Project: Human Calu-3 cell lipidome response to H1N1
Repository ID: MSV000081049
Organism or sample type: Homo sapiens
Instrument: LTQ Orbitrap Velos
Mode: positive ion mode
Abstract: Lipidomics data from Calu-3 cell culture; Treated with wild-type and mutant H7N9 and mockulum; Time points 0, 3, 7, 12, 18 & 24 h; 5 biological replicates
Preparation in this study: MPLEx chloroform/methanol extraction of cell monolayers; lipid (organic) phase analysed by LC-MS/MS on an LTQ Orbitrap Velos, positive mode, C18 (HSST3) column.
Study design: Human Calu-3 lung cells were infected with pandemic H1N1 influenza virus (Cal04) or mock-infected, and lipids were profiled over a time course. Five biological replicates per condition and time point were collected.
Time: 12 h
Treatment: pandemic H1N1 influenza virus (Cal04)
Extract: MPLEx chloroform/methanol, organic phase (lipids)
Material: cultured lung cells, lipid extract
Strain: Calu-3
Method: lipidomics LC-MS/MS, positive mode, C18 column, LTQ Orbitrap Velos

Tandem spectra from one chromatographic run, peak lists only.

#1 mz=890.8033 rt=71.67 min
{"peak_list": [[563.5996,122],[565.5615,109],[577.5557,407],[579.6189,54],[589.5112,301],[591.5712,1000],[593.5985,102],[603.5610,269],[605.5668,270],[609.5308,47],[617.5520,301],[619.7075,46],[634.6213,46],[873.7971,212]]}

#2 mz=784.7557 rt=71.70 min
{"peak_list": [[183.9875,230],[402.4139,484],[468.5277,403],[487.3139,420],[533.1869,261],[688.6318,404],[712.8026,279],[726.4304,240],[742.9435,175],[749.0492,220],[764.4634,191],[766.6094,1000],[767.8854,584],[780.3633,386]]}

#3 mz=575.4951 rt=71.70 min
{"peak_list": [[93.0687,124],[95.0843,530],[97.0999,257],[107.0842,100],[109.0998,349],[111.1154,124],[121.0995,367],[123.1152,254],[135.1149,337],[137.1305,138],[149.1303,163],[237.2180,123],[265.2489,142],[575.4950,1000]]}

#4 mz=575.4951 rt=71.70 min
{"peak_list": [[135.1395,248],[237.2166,759],[239.2195,253],[245.2620,165],[247.2982,174],[263.1661,392],[264.2400,124],[265.2943,1000],[293.3466,140],[313.3149,286],[319.3484,708],[321.2872,217],[339.2662,906],[501.5562,351]]}

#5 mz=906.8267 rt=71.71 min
{"peak_list": [[95.0843,337],[97.1000,190],[109.0997,229],[184.0705,434],[265.2486,168],[577.5105,163],[578.5138,569],[579.5162,479],[604.5292,195],[605.5369,394],[606.5437,801],[607.5477,1000],[632.5602,391],[633.5630,489]]}

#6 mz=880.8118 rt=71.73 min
{"peak_list": [[95.0845,208],[97.1000,107],[109.0998,145],[184.0706,1000],[552.4990,165],[553.4995,120],[577.5119,95],[578.5143,383],[579.5193,521],[580.5289,341],[581.5326,384],[605.5413,135],[606.5443,513],[607.5477,653]]}

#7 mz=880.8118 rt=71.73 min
{"peak_list": [[551.5402,109],[552.5751,320],[553.5935,258],[577.6097,209],[578.6001,670],[579.6000,906],[580.6044,653],[581.6129,678],[605.6178,201],[606.6255,801],[607.6212,1000],[863.8165,307]]}

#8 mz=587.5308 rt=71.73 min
{"peak_list": [[95.0843,274],[97.0999,668],[109.0997,213],[111.1153,382],[121.0994,78],[123.1151,127],[125.1308,88],[135.1148,64],[137.1307,65],[149.1305,48],[307.2952,59],[529.4879,53],[531.5056,56],[587.5317,1000]]}

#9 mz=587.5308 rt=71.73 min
{"peak_list": [[135.0354,174],[177.1435,123],[245.2314,130],[289.2583,462],[305.2891,242],[307.3275,1000],[319.2995,182],[321.3255,133],[431.4730,162],[475.4732,125],[527.5001,149],[529.5746,386],[530.7194,137],[569.6195,453]]}

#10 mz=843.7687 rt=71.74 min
{"peak_list": [[95.0843,583],[97.0999,477],[109.0998,432],[111.1154,287],[121.0995,158],[123.1152,306],[135.1150,166],[137.1307,130],[149.1302,127],[184.0706,1000],[527.4746,140],[531.5056,160],[587.5317,260],[843.7670,439]]}

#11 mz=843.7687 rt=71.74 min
{"peak_list": [[503.6624,108],[513.6552,92],[527.5494,172],[531.6226,223],[543.4833,67],[561.5834,207],[563.6183,83],[569.5497,69],[587.5840,1000],[589.6347,73],[601.6180,465],[752.0787,78],[769.9213,93],[825.9403,414]]}

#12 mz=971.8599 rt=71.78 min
{"peak_list": [[295.1800,101],[312.2130,124],[630.6755,181],[647.6012,241],[687.6045,286],[700.7979,99],[712.8680,120],[761.9495,100],[812.1000,195],[842.1321,102],[903.0138,118],[953.1475,1000],[954.0293,218],[955.0167,195]]}

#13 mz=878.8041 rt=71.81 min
{"peak_list": [[95.0843,197],[97.0999,97],[109.0998,161],[111.1153,49],[121.0994,51],[123.1151,79],[137.1306,63],[239.2332,112],[265.2484,114],[267.2629,51],[551.4942,203],[577.5104,830],[579.5258,739],[605.5411,1000]]}

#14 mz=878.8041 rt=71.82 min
{"peak_list": [[551.5795,232],[577.5742,1000],[579.5902,941],[605.6055,967],[861.8339,148]]}

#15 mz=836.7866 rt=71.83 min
{"peak_list": [[363.7108,148],[565.6046,346],[654.8049,1000],[720.7594,542],[752.4658,347],[781.5299,830],[817.8029,594],[819.6512,808]]}

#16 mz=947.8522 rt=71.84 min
{"peak_list": [[577.6130,915],[603.7378,481],[605.5681,606],[628.7002,290],[631.5509,421],[639.6544,281],[663.6423,331],[666.7365,462],[825.6725,232],[887.8687,1000],[891.6622,234],[930.0470,703],[930.7456,754],[932.3511,325]]}

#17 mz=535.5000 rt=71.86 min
{"peak_list": [[95.0845,106],[97.1000,221],[99.1152,43],[109.0991,63],[111.1154,132],[121.0992,53],[123.1149,53],[125.1305,56],[135.1149,56],[137.1303,27],[219.2074,87],[237.2184,116],[295.2591,66],[535.5009,1000]]}

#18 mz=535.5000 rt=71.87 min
{"peak_list": [[111.1154,183],[177.2221,692],[207.2160,545],[225.1980,706],[237.1166,800],[263.2812,1000],[279.3242,344],[280.2960,154],[281.2708,875],[289.2966,545],[295.2931,639],[307.2402,313],[391.4582,427],[461.9567,252]]}

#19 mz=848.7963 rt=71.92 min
{"peak_list": [[275.7148,114],[327.8511,145],[388.2378,375],[497.3225,759],[614.7151,196],[664.5574,390],[818.7838,474],[821.7216,1000],[825.5964,332],[831.9769,604]]}

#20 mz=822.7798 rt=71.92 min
{"peak_list": [[338.4061,247],[419.4036,273],[524.6274,530],[550.5755,535],[551.8311,848],[552.7914,278],[565.6852,303],[567.8129,219],[577.7026,224],[578.5722,752],[764.4309,251],[767.4510,246],[791.7749,712],[805.9426,1000]]}

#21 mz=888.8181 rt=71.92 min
{"peak_list": [[95.0843,396],[97.1001,233],[109.0998,273],[111.1155,130],[121.0997,134],[123.1153,163],[135.1148,129],[184.0706,1000],[530.4967,91],[558.5263,125],[589.5112,119],[603.5263,140],[604.5300,111],[632.5593,132]]}

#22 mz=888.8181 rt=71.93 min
{"peak_list": [[558.7879,98],[575.6069,116],[576.7634,98],[603.6726,638],[604.6500,942],[605.6725,372],[606.6429,707],[631.7306,344],[632.5959,1000],[633.6302,178],[634.8256,158],[660.8811,106],[856.2434,116],[870.9382,498]]}

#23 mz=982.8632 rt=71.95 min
{"peak_list": [[95.0843,577],[97.1000,201],[109.0997,406],[121.0995,329],[123.1152,258],[135.1149,310],[149.1303,177],[263.2331,177],[265.2488,258],[601.5102,780],[629.5413,184],[655.5558,179],[683.5873,1000],[685.6025,865]]}

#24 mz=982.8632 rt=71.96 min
{"peak_list": [[599.6907,118],[601.5884,292],[603.6451,126],[627.6444,82],[631.8239,120],[655.6754,157],[657.6783,214],[683.6255,519],[685.6137,468],[922.2767,99],[925.9630,128],[964.2294,237],[965.3158,255],[966.0006,1000]]}

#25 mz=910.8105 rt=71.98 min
{"peak_list": [[311.2650,110],[563.5831,108],[565.5685,1000],[599.5667,325],[600.6517,319],[601.7164,128],[625.6022,789],[626.5874,887],[627.5457,943],[628.6188,979],[629.6721,151],[653.5437,287],[654.5629,257],[893.9442,539]]}

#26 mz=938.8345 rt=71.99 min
{"peak_list": [[589.6877,259],[591.7218,75],[592.7815,139],[593.6621,337],[627.6448,100],[630.8036,75],[639.6918,54],[651.7351,65],[652.5989,62],[653.6671,177],[654.6448,108],[655.7479,54],[681.7307,65],[921.9113,1000]]}

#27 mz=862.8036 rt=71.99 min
{"peak_list": [[563.6476,428],[565.5370,120],[577.6489,398],[578.5846,672],[579.7283,467],[580.6102,648],[589.5714,181],[591.6106,128],[605.6591,150],[606.7085,1000],[720.7395,136],[749.8459,130],[758.6534,122],[844.8998,121]]}

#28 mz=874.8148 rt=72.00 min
{"peak_list": [[95.0842,191],[109.0997,135],[121.0997,69],[123.1149,65],[135.1141,79],[184.0704,1000],[185.0737,177],[247.2395,57],[263.2315,70],[265.2477,174],[575.4948,662],[577.5059,217],[601.5085,249],[603.5247,226]]}

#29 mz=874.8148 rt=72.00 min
{"peak_list": [[274.2154,902],[536.3738,466],[575.7319,243],[601.6033,433],[603.6979,872],[623.6584,420],[819.5369,1000],[829.8655,931],[856.6719,456],[857.4662,911],[860.6395,553],[872.3429,454]]}

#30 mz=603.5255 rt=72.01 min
{"peak_list": [[93.0687,108],[95.0843,528],[97.0999,308],[107.0841,105],[109.0997,372],[111.1153,135],[121.0995,375],[123.1152,156],[135.1149,368],[137.1305,75],[149.1303,163],[247.2384,149],[265.2488,364],[603.5254,1000]]}

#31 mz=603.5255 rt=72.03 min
{"peak_list": [[135.1672,97],[149.1130,47],[247.2249,155],[265.2392,1000],[266.2430,109],[321.3496,192],[322.3931,51],[339.3237,90],[529.6238,211],[547.6008,65]]}

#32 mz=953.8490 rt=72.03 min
{"peak_list": [[309.9899,101],[322.2482,100],[551.6454,108],[648.6774,103],[656.6106,107],[697.5760,140],[785.8705,94],[806.8577,91],[849.8771,129],[893.7129,100],[895.9117,192],[908.9629,129],[935.2369,1000],[935.9517,144]]}

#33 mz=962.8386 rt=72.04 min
{"peak_list": [[95.0842,43],[146.8754,40],[311.2903,1000],[610.8394,43],[656.5433,46],[658.5815,62],[680.5583,86],[874.0517,42]]}

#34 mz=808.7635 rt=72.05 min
{"peak_list": [[512.4011,433],[524.6029,626],[544.3009,394],[551.4556,394],[552.7000,502],[595.2349,675],[616.7816,869],[621.3618,826],[749.5145,572],[752.5612,459],[782.2188,814],[784.4246,1000],[790.9224,738],[795.2241,482]]}

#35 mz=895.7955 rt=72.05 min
{"peak_list": [[95.0844,344],[97.1000,201],[109.0998,262],[119.0840,199],[121.0996,241],[131.0839,155],[133.0994,274],[135.1150,168],[145.0993,150],[189.1610,148],[203.1765,452],[217.1920,269],[297.2538,230],[315.2639,1000]]}

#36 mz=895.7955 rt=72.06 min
{"peak_list": [[297.2701,44],[315.2346,135],[371.3228,46],[563.5829,1000],[565.5880,50],[579.6379,41],[613.5853,509],[627.6791,60],[629.5870,40],[639.5664,174],[653.5651,347],[655.5789,244],[877.8802,208]]}

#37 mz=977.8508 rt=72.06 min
{"peak_list": [[533.4374,173],[643.8816,211],[645.6753,238],[647.5392,152],[694.4987,312],[695.5250,305],[721.5735,598],[737.4554,150],[794.7911,177],[887.6970,239],[949.8776,221],[959.3789,440],[960.0388,1000],[961.1145,177]]}

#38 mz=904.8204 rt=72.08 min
{"peak_list": [[95.0843,311],[97.0998,149],[109.0997,204],[121.0995,138],[123.1150,126],[265.2486,156],[341.3004,124],[575.4943,122],[577.5095,266],[579.5244,258],[603.5250,639],[605.5408,1000],[607.5565,183],[631.5563,411]]}

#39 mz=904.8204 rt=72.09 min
{"peak_list": [[575.6373,110],[577.5792,350],[579.6315,320],[603.5814,637],[604.6902,49],[605.6033,1000],[606.3674,57],[607.7225,210],[631.6689,317],[633.6858,88],[887.7968,198]]}

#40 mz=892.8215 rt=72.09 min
{"peak_list": [[95.0844,462],[97.1001,278],[109.0998,391],[566.5125,269],[578.5143,296],[580.5290,427],[591.5254,480],[592.5293,965],[593.5413,385],[594.5448,784],[605.5413,299],[606.5440,688],[619.5573,388],[620.5599,1000]]}

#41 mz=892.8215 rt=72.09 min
{"peak_list": [[538.6444,26],[539.6807,28],[559.5206,19],[560.7299,23],[565.6099,134],[592.6136,81],[593.4871,22],[594.4738,27],[609.5815,31],[611.6658,31],[620.6680,31],[637.8992,19],[834.1332,37],[892.8224,1000]]}

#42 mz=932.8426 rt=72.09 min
{"peak_list": [[95.0843,900],[97.1000,328],[109.0998,531],[123.1150,324],[135.1150,327],[184.0703,498],[605.5358,522],[606.5452,512],[607.5479,596],[630.5422,641],[631.5485,832],[632.5597,836],[633.5635,1000],[635.5810,326]]}

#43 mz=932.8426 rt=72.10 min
{"peak_list": [[603.5811,197],[604.6281,275],[605.6212,439],[606.6846,507],[607.6821,669],[609.7348,156],[630.5680,759],[631.6830,845],[632.7122,670],[633.6632,813],[635.6578,196],[658.6748,180],[897.8883,220],[915.9088,1000]]}

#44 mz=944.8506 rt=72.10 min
{"peak_list": [[95.0843,250],[97.1000,140],[109.0998,194],[121.0995,134],[123.1152,102],[135.1149,152],[265.2488,198],[589.5106,118],[603.5261,256],[617.5416,454],[631.5566,426],[645.5724,1000],[659.5870,126],[671.5875,95]]}

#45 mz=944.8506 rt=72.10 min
{"peak_list": [[577.5091,73],[589.6576,174],[603.6547,371],[613.6244,91],[614.7419,96],[617.5792,555],[631.5715,514],[645.6368,1000],[657.7870,88],[659.6737,204],[661.5757,104],[662.4956,145],[926.5018,73],[927.9126,517]]}

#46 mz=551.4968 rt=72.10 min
{"peak_list": [[95.0844,1000],[97.1000,231],[109.0998,637],[111.1155,45],[123.1153,249],[137.1311,54],[151.1451,43],[239.2337,72],[298.3428,67],[383.1354,74],[439.1967,126],[495.2626,63]]}

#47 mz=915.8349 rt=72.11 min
{"peak_list": [[95.0840,74],[97.0992,67],[109.0997,86],[109.8994,56],[184.0704,1000],[185.0745,135],[279.2584,58],[351.2262,117],[375.2843,64],[474.6758,55],[565.5531,138],[587.5242,84],[631.4913,113],[659.5213,81]]}

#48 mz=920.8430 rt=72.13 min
{"peak_list": [[95.0842,533],[97.0999,350],[109.0997,445],[592.5276,475],[593.5321,413],[605.5362,259],[606.5449,528],[607.5483,544],[618.5442,375],[619.5507,657],[620.5597,1000],[621.5630,999],[646.5740,378],[647.5780,466]]}

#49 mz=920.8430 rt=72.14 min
{"peak_list": [[578.5714,227],[592.6010,529],[593.5829,450],[605.6809,318],[606.6270,604],[607.5846,688],[618.5875,438],[619.6443,837],[620.6152,979],[621.6084,1000],[633.6907,251],[646.7480,346],[647.6578,461],[903.8965,860]]}

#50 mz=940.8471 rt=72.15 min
{"peak_list": [[591.6375,76],[592.6323,160],[593.6363,99],[640.7792,51],[641.6606,54],[656.1757,73],[923.0302,136],[923.9088,1000]]}

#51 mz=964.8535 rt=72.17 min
{"peak_list": [[311.2964,930],[312.3229,815],[629.6277,504],[653.5887,438],[656.5370,399],[678.6431,858],[679.7604,447],[681.1436,318],[894.0164,300],[900.5752,339],[904.6907,491],[932.3195,271],[945.9354,667],[946.9883,1000]]}

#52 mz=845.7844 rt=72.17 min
{"peak_list": [[95.0843,506],[97.0999,1000],[109.0997,362],[111.1153,564],[121.0995,196],[123.1151,219],[125.1306,212],[135.1149,195],[137.1304,133],[149.1303,167],[184.0705,616],[257.2439,483],[265.2485,183],[845.7765,230]]}

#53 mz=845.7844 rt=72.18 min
{"peak_list": [[321.3088,60],[563.5593,655],[577.6477,131],[589.5891,1000],[603.5961,74],[827.8346,42]]}

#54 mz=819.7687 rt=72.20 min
{"peak_list": [[95.0843,64],[97.0999,330],[109.0998,49],[111.1153,159],[123.1161,43],[125.1308,57],[184.0699,72],[257.2435,1000],[551.4981,52],[563.5331,77]]}

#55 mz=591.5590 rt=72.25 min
{"peak_list": [[95.0844,376],[96.0877,65],[97.1000,1000],[98.1033,221],[107.0842,53],[109.0998,251],[111.1154,452],[112.1186,141],[121.0996,125],[123.1153,90],[125.1310,79],[135.1151,109],[149.1301,64],[265.2488,52]]}

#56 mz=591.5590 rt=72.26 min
{"peak_list": [[123.1561,131],[152.1953,147],[206.2583,264],[265.3004,255],[279.2968,136],[281.3196,113],[289.3400,270],[290.3453,290],[293.3369,120],[307.2294,676],[308.3200,1000],[309.3508,345],[324.2475,196],[335.3423,159]]}

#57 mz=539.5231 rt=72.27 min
{"peak_list": [[141.1480,479],[142.0078,266],[169.0548,230],[225.2400,188],[226.1690,385],[227.2021,212],[263.2788,417],[264.2677,418],[265.2215,527],[281.3216,758],[282.2911,1000],[283.3102,608],[298.2932,538],[299.2155,467]]}

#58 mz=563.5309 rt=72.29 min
{"peak_list": [[95.0843,332],[97.0999,1000],[99.1162,47],[109.0998,269],[111.1153,557],[121.0995,121],[123.1152,148],[125.1303,72],[135.1147,94],[247.2388,49],[265.2481,112],[297.2741,47],[323.2889,86],[563.5302,477]]}

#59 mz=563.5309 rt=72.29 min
{"peak_list": [[123.1673,131],[135.0699,179],[149.0743,132],[155.1925,189],[169.1804,119],[191.2063,117],[205.1806,116],[225.2051,272],[263.2213,234],[281.1756,780],[289.2509,680],[297.3022,117],[307.3044,1000],[323.1514,281]]}

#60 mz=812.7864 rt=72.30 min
{"peak_list": [[184.1075,231],[393.0420,212],[447.3099,171],[458.3729,161],[476.2913,326],[488.2428,901],[489.3147,876],[513.2490,222],[524.6466,313],[538.4756,167],[700.4572,278],[755.2954,544],[793.9443,181],[795.2560,1000]]}
